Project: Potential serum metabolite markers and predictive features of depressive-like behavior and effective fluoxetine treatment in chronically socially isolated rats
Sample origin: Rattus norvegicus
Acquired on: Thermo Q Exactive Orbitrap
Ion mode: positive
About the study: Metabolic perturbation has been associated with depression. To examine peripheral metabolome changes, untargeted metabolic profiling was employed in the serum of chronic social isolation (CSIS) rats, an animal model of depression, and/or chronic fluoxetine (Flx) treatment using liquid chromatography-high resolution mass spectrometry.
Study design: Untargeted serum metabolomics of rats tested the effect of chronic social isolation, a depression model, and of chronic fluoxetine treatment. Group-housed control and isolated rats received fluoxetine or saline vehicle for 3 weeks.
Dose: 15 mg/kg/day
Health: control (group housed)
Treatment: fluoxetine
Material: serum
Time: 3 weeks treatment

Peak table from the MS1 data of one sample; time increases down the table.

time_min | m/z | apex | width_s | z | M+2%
11.57 | 141.720 | 8.9e4 | 20 | - | -
11.57 | 254.982 | 5.9e4 | 23 | - | -
11.63 | 153.991 | 1.3e6 | 13 | - | -
11.63 | 805.344 | 1.0e6 | 16 | - | -
11.63 | 289.965 | 9.6e5 | 13 | - | -
11.63 | 110.027 | 6.9e5 | 10 | - | -
11.63 | 221.978 | 6.4e5 | 13 | - | -
11.63 | 542.926 | 3.9e5 | 29 | - | -
11.63 | 826.856 | 1.3e5 | 13 | - | -
11.63 | 160.034 | 1.2e5 | 23 | - | -
11.63 | 158.717 | 9.5e4 | 16 | - | -
11.63 | 181.059 | 8.1e4 | 46 | - | -
11.68 | 105.039 | 7.5e5 | 26 | - | -
11.68 | 64.022 | 1.7e5 | 20 | - | -
11.68 | 730.889 | 1.2e5 | 23 | - | -
11.68 | 231.120 | 9.8e4 | 19 | - | -
11.68 | 64.009 | 7.6e4 | 23 | - | -
11.73 | 757.904 | 1.0e6 | 13 | - | -
11.73 | 260.011 | 9.3e5 | 13 | - | -
11.73 | 151.048 | 9.2e5 | 10 | - | -
11.73 | 825.892 | 9.1e5 | 13 | - | -
11.73 | 198.038 | 7.5e5 | 13 | - | -
11.73 | 130.062 | 3.5e5 | 16 | - | -
11.73 | 304.893 | 3.0e5 | 16 | - | -
11.73 | 107.060 | 1.3e5 | 13 | - | -
11.73 | 64.002 | 1.2e5 | 20 | - | -
11.79 | 610.913 | 2.3e5 | 26 | - | -
11.79 | 365.105 | 1.2e5 | 26 | - | -
11.79 | 91.950 | 9.7e4 | 49 | - | -
11.84 | 874.949 | 5.9e5 | 13 | 2 | -
11.84 | 886.442 | 5.1e5 | 10 | - | -
11.84 | 273.167 | 7.4e4 | 23 | - | -
11.84 | 82.053 | 4.7e4 | 66 | - | -
11.90 | 221.110 | 9.3e5 | 274 | - | -
11.90 | 863.958 | 3.9e5 | 16 | 2 | -
11.90 | 217.104 | 3.5e5 | 39 | - | -
11.90 | 852.966 | 3.1e5 | 16 | 2 | -
11.90 | 203.052 | 1.8e5 | 16 | - | -
11.90 | 124.039 | 7.9e4 | 16 | - | -
11.90 | 239.013 | 6.1e4 | 29 | - | -
